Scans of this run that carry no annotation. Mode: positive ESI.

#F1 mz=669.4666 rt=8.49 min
669.4664/100.0% 667.7823/4.9% 667.5359/4.9% 667.4848/8.0% 667.3180/3.6% 664.1474/3.3% 651.1293/3.6% 640.9658/3.9% 625.4973/3.3% 605.4338/4.8% 547.3354/3.2% 417.2224/9.9% 416.2220/4.0% 415.2053/6.9% 385.1937/3.7% 361.2278/4.2% 265.9611/6.1% 233.0778/5.7% 226.9543/10.0% 223.1291/3.6% 158.9598/8.8% 123.0373/4.4%

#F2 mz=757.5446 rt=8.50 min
755.5085/49.2% 735.2086/32.5% 602.4295/34.5% 601.4318/29.5% 575.5075/30.0% 548.3082/31.0% 503.2951/44.2% 501.2834/100.0% 499.2682/54.8% 487.2821/27.9% 476.2115/30.5% 445.2469/35.1% 417.3041/28.9% 401.2313/70.6% 387.2055/41.1% 310.8278/28.4% 305.1329/35.1% 304.1091/26.9% 292.9611/26.9% 226.9544/37.1% 217.0859/32.5% 200.9518/30.5%

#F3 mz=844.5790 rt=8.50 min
844.5793/100.0% 842.6767/14.0% 842.5959/27.3% 841.5847/23.1% 841.4526/9.8% 840.5415/11.4% 779.5469/14.2% 778.5716/10.5% 777.6122/13.7% 774.5123/13.1% 735.8233/10.5% 605.8832/15.4% 587.3438/11.0% 585.3375/23.3% 502.2947/11.0% 469.9279/14.2% 434.2391/10.2% 430.9017/11.6% 349.1873/15.2% 265.9585/10.5% 227.9625/9.8% 226.9547/15.6%

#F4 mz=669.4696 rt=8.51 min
669.4692/100.0% 667.7861/1.2% 667.6109/1.3% 667.4727/2.4% 666.4842/2.0% 665.4492/1.1% 660.0731/1.2% 640.4395/1.4% 509.8381/1.1% 434.3318/1.1% 416.2112/1.7% 415.2329/1.3% 401.2426/1.3% 391.2394/1.4% 361.2323/1.1% 319.1915/1.6% 311.2900/1.6% 233.1148/2.0% 226.9509/2.7% 197.9738/1.7% 158.9644/2.8% 129.9927/1.1%

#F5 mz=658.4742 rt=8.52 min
658.4792/100.0% 656.5068/10.3% 656.4679/18.7% 655.4671/19.4% 654.5436/12.5% 634.4053/9.4% 621.3910/9.3% 589.4449/14.6% 420.8785/9.9% 403.2406/11.3% 402.2394/36.0% 401.2316/87.8% 400.2178/11.3% 399.2160/13.6% 378.1982/9.4% 376.2182/12.1% 375.2120/10.6% 336.7241/10.3% 317.1707/19.4% 268.1717/9.4% 265.2556/9.9% 186.1471/12.1%

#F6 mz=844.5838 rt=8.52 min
844.5917/100.0% 842.5878/19.1% 841.5901/25.5% 714.4247/7.7% 662.4495/8.0% 531.4242/7.5% 531.3508/8.7% 498.8931/12.1% 469.9249/9.3% 393.2087/7.7% 362.9202/10.3% 359.2173/8.7% 337.1000/7.7% 317.1887/8.6% 294.9428/7.5% 289.1052/8.0% 277.1746/7.5% 247.2020/7.8% 243.9458/8.1% 227.1697/7.5% 226.9540/16.0% 158.9644/10.0%

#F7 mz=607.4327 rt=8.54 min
607.4357/100.0% 605.5377/17.1% 605.4288/56.2% 580.5988/11.3% 517.4566/11.3% 375.2917/10.6% 348.2112/10.3% 347.2188/23.1% 315.1404/10.6% 310.3020/11.3% 295.1090/13.9% 293.1278/10.8% 281.2503/10.1% 265.9675/17.1% 263.1570/10.6% 231.1360/10.3% 197.9772/10.8% 195.0594/10.1% 173.1324/10.8% 158.8359/10.8% 148.1170/10.3% 121.0602/10.1%

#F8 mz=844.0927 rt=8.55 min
844.0936/100.0% 842.5858/14.8% 842.1100/8.8% 841.6115/38.3% 841.5551/14.5% 840.6406/12.6% 840.5756/8.6% 836.6027/10.9% 709.5567/7.9% 696.7547/7.5% 619.4323/7.9% 561.3961/10.2% 537.8986/9.2% 530.4462/7.3% 498.9151/11.4% 430.9122/10.9% 401.9406/12.6% 319.1986/8.8% 291.1905/8.8% 265.9570/13.7% 257.1948/7.5% 129.9900/7.5%

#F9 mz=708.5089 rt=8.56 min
708.5095/20.8% 706.5012/25.8% 705.5117/19.8% 664.4641/20.8% 663.4518/33.0% 659.4632/14.4% 609.4023/14.0% 608.3864/30.3% 607.3933/35.1% 552.3421/15.5% 551.3271/73.4% 496.2633/35.7% 495.2642/100.0% 440.2055/40.0% 439.1983/58.3% 383.1427/44.1% 365.1337/29.5% 328.0791/14.0% 327.0795/37.5% 265.9629/14.6% 251.0480/15.3% 149.0647/16.1%

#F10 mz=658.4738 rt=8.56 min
658.4673/100.0% 656.7746/9.5% 656.4523/26.1% 655.4634/27.9% 654.9400/12.1% 591.4628/10.1% 590.4481/12.3% 589.4283/10.2% 495.2704/12.0% 430.9675/9.2% 430.2802/10.4% 402.2322/25.3% 401.2310/81.2% 375.2148/10.2% 320.8739/11.6% 293.2162/9.2% 231.1906/11.0% 214.1530/13.8% 184.8908/9.5% 173.1529/10.1% 117.0939/18.8% 115.1129/11.3%

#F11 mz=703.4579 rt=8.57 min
701.5931/9.2% 701.5020/41.8% 700.4710/5.6% 699.5082/5.6% 671.4539/5.4% 670.9659/15.7% 670.5436/8.2% 670.4660/31.8% 669.9670/68.8% 669.4647/100.0% 663.4499/25.7% 607.3906/15.0% 551.3246/8.0% 495.2588/12.4% 430.9153/8.0% 417.2278/5.6% 362.9269/14.6% 361.2677/5.5% 359.4118/5.8% 289.1074/5.3% 265.1024/5.6% 226.9531/22.4%

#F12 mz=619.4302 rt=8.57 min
617.4471/76.9% 617.3466/33.1% 615.9382/41.7% 601.5151/41.0% 582.4015/32.4% 546.8561/38.1% 409.3432/34.5% 381.3015/33.1% 379.3007/35.9% 363.2051/35.2% 362.9451/38.1% 361.2063/35.9% 348.9975/35.2% 340.0513/34.5% 334.2062/32.4% 333.1773/51.1% 280.8602/32.4% 255.1610/35.2% 225.1175/38.1% 209.0779/100.0% 164.9225/38.8% 136.0879/48.2%

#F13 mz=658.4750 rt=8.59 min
658.4683/48.7% 656.4536/8.6% 655.4543/11.6% 654.9391/12.1% 607.3875/9.5% 589.4459/5.7% 495.2698/8.0% 487.3156/7.0% 411.3646/7.0% 403.2485/13.5% 402.2317/29.8% 401.2977/11.8% 401.2280/100.0% 375.2219/10.3% 369.2565/5.8% 366.1263/6.1% 289.2357/6.8% 265.9652/7.4% 255.1539/6.1% 214.1558/5.9% 190.1500/5.6% 173.1525/12.4%

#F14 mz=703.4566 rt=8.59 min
701.5001/38.9% 700.4780/8.2% 680.4538/6.8% 671.4814/6.6% 670.9745/11.5% 670.4680/46.6% 669.9639/82.7% 669.4628/100.0% 663.4521/42.1% 607.3885/21.3% 551.3270/23.4% 545.4030/8.3% 495.2647/17.4% 430.9084/11.6% 418.2280/6.3% 417.2190/15.9% 365.1376/13.2% 362.9199/7.7% 294.9397/6.6% 261.1451/7.6% 226.9524/22.6% 158.9642/12.1%

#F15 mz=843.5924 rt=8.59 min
843.5886/100.0% 841.9823/5.3% 841.5781/13.0% 840.6212/8.5% 839.6274/5.2% 839.5912/6.5% 837.6202/5.2% 829.8349/5.3% 823.7058/5.4% 813.5755/6.5% 798.5689/4.9% 751.4657/4.9% 566.9099/8.6% 506.8633/5.4% 503.3687/5.0% 457.3397/4.9% 401.9359/5.2% 365.1415/6.0% 319.1557/6.1% 255.1545/5.0% 226.9550/11.0% 177.1372/5.2%

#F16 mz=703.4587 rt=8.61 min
701.8172/6.0% 701.4950/53.1% 701.4207/11.2% 699.4573/5.8% 671.4750/6.1% 670.9652/10.1% 670.4700/62.4% 669.9668/81.1% 669.4641/100.0% 663.4520/53.6% 662.3129/6.0% 659.4656/5.4% 607.3900/20.0% 551.3294/19.0% 495.2629/13.8% 445.2524/5.3% 430.9168/8.3% 420.2401/5.9% 417.2149/14.2% 362.9268/9.6% 227.9510/5.7% 226.9520/21.5%

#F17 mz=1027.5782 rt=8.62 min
745.4457/4.3% 686.4365/7.6% 685.4347/17.7% 430.9065/4.5% 368.4216/4.5% 367.1468/9.2% 366.1351/16.6% 365.1363/100.0% 305.1671/5.7% 300.1271/4.3% 291.1561/4.1% 243.9320/4.3% 243.1023/4.5% 226.9558/8.5% 226.9452/6.6% 158.9594/10.6% 129.9840/5.0%

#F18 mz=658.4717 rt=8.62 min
658.4729/34.9% 656.4646/7.9% 655.4565/13.5% 654.9460/13.4% 607.3825/15.2% 561.3886/8.6% 495.2573/11.4% 455.3303/6.5% 411.3614/13.4% 403.2855/9.4% 403.2426/7.5% 402.2342/30.7% 401.2278/100.0% 385.2483/6.5% 365.1391/10.4% 347.1994/7.3% 317.1668/8.4% 255.1620/7.9% 214.1506/13.8% 197.9747/6.8% 185.1354/9.8% 173.1534/18.3%

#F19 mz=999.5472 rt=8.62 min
997.6937/10.5% 699.4827/13.0% 686.4373/11.0% 685.4351/31.1% 664.4569/10.5% 559.3176/10.1% 475.2868/10.1% 419.2665/13.0% 339.1726/15.3% 339.1018/11.0% 338.1103/26.7% 337.1028/100.0% 335.2259/18.6% 335.1902/14.0% 318.8927/10.5% 318.8607/9.9% 277.1631/11.0% 226.9504/21.3% 189.0520/10.8% 158.9639/13.0% 129.9875/14.9% 95.9821/9.9%

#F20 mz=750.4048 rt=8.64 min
748.5075/9.2% 747.5421/12.7% 746.5311/9.0% 712.3803/16.2% 711.3778/34.6% 710.3859/42.6% 709.3821/100.0% 695.3533/12.8% 694.3691/7.5% 693.3444/24.6% 685.4344/22.4% 669.4668/13.8% 645.4541/8.9% 495.2961/7.2% 471.1594/8.6% 433.1088/8.3% 387.2146/7.6% 355.9824/6.2% 341.9940/7.5% 211.0627/6.2% 197.0920/6.2% 45.0200/6.8%

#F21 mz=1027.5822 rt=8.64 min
1025.6870/8.0% 1023.6465/5.7% 825.5913/5.6% 764.5590/6.6% 686.4494/10.5% 685.4406/19.9% 543.3701/5.8% 529.3251/5.7% 519.3538/5.7% 503.3203/6.7% 462.2778/5.5% 401.1419/6.4% 367.1511/8.4% 366.1991/10.4% 366.1376/25.8% 365.1384/100.0% 363.2502/6.6% 362.2435/6.2% 267.1136/5.6% 226.9498/11.4% 216.9149/5.5% 158.9638/6.3%

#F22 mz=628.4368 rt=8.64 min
628.4326/100.0% 625.6404/11.7% 625.4699/12.5% 608.7549/12.5% 580.1679/10.6% 532.3671/11.2% 491.3566/11.0% 469.9276/10.6% 447.9153/10.8% 353.2602/10.0% 347.2145/13.7% 345.2087/42.1% 337.1026/11.7% 319.1775/10.4% 317.1778/30.6% 296.2067/10.8% 295.2424/10.2% 292.9339/11.7% 265.1803/10.6% 239.1673/10.8% 227.9608/10.6% 226.9516/14.2%

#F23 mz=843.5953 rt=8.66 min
843.5930/100.0% 841.5775/11.2% 840.5735/3.1% 840.0517/3.0% 823.0793/3.2% 814.0624/6.3% 813.5673/6.9% 601.4433/4.4% 479.4018/3.5% 415.9557/3.0% 383.2963/3.8% 372.9689/3.1% 351.2561/3.0% 336.9237/3.1% 335.1850/3.3% 309.1355/3.7% 266.9641/2.9% 265.9630/4.1% 243.1784/3.2% 195.1011/3.3% 191.1057/3.0% 163.0731/3.5%

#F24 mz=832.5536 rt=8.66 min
830.6981/10.6% 830.6045/13.0% 830.5633/21.9% 829.6049/15.5% 829.0343/11.4% 767.5642/13.0% 766.5737/19.7% 765.5718/54.0% 764.5653/100.0% 761.5188/10.1% 699.4597/10.4% 689.9926/16.1% 631.4504/12.6% 575.3185/11.4% 482.3125/13.3% 415.2706/10.6% 339.1830/11.0% 335.1631/10.1% 270.9785/10.1% 261.1578/10.4% 226.9483/20.7% 217.0809/10.3%

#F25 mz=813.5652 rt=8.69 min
813.5649/100.0% 811.6122/29.9% 811.5888/16.1% 811.5559/23.9% 811.1000/10.3% 810.5856/9.3% 777.5092/8.5% 720.4514/8.3% 719.7524/8.5% 637.4839/9.3% 588.4508/11.3% 554.4247/11.8% 553.3862/8.5% 545.4485/8.3% 531.3106/9.8% 498.9067/14.1% 459.2687/8.5% 362.9153/9.1% 274.1431/8.3% 226.9495/14.6% 197.9784/8.5% 129.9923/9.5%

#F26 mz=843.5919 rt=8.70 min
843.5925/100.0% 841.6683/4.2% 841.5664/10.0% 840.6028/3.3% 839.6160/3.4% 834.0976/3.1% 823.5416/3.1% 775.5821/3.0% 702.8569/3.0% 645.5653/3.5% 587.3633/3.3% 561.4417/3.5% 469.9203/3.0% 430.9189/3.6% 401.9309/3.0% 364.1928/3.0% 347.1504/3.5% 275.1643/3.6% 264.9310/3.1% 226.9538/6.5% 223.8277/3.5% 111.0420/3.1%

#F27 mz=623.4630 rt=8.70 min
623.4539/36.5% 621.4517/100.0% 620.4645/43.4% 618.0626/13.5% 553.3810/16.4% 414.3660/14.8% 345.2007/14.3% 335.1232/14.8% 317.1771/13.8% 313.1793/29.4% 308.1553/17.5% 301.0965/13.8% 293.1739/21.4% 277.1773/18.2% 259.1182/15.1% 229.0339/13.8% 211.0959/35.7% 209.0762/16.9% 183.1007/20.6% 153.0942/15.9% 138.0996/14.0% 137.0966/14.0%

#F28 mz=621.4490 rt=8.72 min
621.4514/100.0% 619.5667/4.5% 619.4524/31.2% 616.7684/5.3% 434.3408/6.4% 433.3490/4.3% 363.2071/5.5% 313.1869/6.6% 305.1714/4.8% 259.1216/4.3% 213.0172/4.6% 211.0923/16.2% 199.1452/4.3% 197.9736/5.7% 195.1069/4.5% 184.0015/5.8% 167.1151/4.4% 151.1118/7.7% 149.0935/4.5% 108.9878/4.7% 107.0878/4.5% 79.0752/4.8%

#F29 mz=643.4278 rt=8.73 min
643.4292/96.5% 641.5667/8.3% 641.4713/22.3% 577.4099/8.2% 411.3609/11.7% 386.2268/12.7% 385.2389/15.6% 365.1347/8.3% 359.2201/13.7% 359.1729/9.2% 349.1912/7.6% 345.2015/8.3% 333.1707/16.2% 307.1510/8.9% 251.1530/7.9% 234.0790/16.5% 233.1873/7.6% 233.0758/100.0% 215.1964/7.6% 183.9341/8.9% 167.1133/8.0% 158.9614/12.5%

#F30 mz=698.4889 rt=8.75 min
698.4897/100.0% 696.8292/6.1% 696.6979/3.0% 696.5293/2.3% 696.4224/1.8% 695.9812/2.7% 695.2401/2.0% 694.8102/2.1% 683.4779/1.7% 638.5377/1.8% 628.4832/1.6% 626.7795/1.6% 531.2261/1.8% 511.4053/1.8% 445.2694/1.6% 417.2260/4.6% 390.2104/1.8% 362.9278/2.7% 226.9515/5.6% 217.1261/1.6% 158.9622/3.2% 115.1144/1.6%

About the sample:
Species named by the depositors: Homo sapiens
Acquired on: maXis
Preparation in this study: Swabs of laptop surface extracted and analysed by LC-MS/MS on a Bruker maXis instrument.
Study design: Swab samples were collected from a laptop surface and analysed by LC-MS/MS to profile surface chemistry.
Sample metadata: setting: laptop surface; material: laptop surface swab
Title: laptop v3
Tags: Laptop
Repository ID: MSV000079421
